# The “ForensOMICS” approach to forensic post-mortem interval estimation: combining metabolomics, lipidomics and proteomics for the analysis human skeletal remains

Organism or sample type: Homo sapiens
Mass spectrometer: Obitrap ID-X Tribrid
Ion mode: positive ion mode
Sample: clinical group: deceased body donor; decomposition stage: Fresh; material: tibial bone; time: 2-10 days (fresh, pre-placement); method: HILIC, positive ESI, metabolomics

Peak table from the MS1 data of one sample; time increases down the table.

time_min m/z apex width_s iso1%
0.03 173.460 2.1e5 5 -
0.03 596.376 1.2e5 8 -
0.03 523.668 1.1e5 2 -
0.03 550.918 6.8e4 5 -
0.03 708.509 8.8e4 4 -
0.15 252.996 6.6e4 4 -
0.23 173.462 1.0e5 3 -
0.36 173.463 1.1e5 5 -
0.39 523.668 6.7e4 12 -
0.42 145.097 2.2e5 3 -
0.46 173.461 2.4e5 2 -
0.53 555.853 6.3e4 6 -
0.55 173.461 1.8e5 4 -
0.68 173.460 1.8e5 5 -
0.78 145.097 3.6e5 43 -
0.79 708.509 1.5e5 14 47
0.79 284.206 8.3e4 7 -
0.79 372.259 6.9e4 7 -
0.86 328.232 8.3e4 13 -
0.90 173.461 1.5e5 3 -
1.00 173.459 1.3e5 5 -
1.16 173.463 8.9e4 3 -
1.26 145.097 2.8e5 30 -
1.35 173.461 1.1e5 3 -
1.55 173.462 2.7e5 4 -
1.59 711.375 7.9e4 3 -
1.59 491.291 7.4e4 4 -
1.62 906.256 3.9e5 3 70
1.62 644.489 3.7e5 3 -
1.62 981.275 3.2e5 4 71
1.62 592.418 2.5e5 3 -
1.62 980.275 2.4e5 5 -
1.62 577.742 2.3e5 12 -
1.62 594.492 2.2e5 4 -
1.62 814.574 2.0e5 3 -
1.62 690.493 2.0e5 3 -
1.62 607.427 1.9e5 2 -
1.62 706.493 1.8e5 3 -
1.62 705.010 1.8e5 5 -
1.62 593.087 1.7e5 3 -
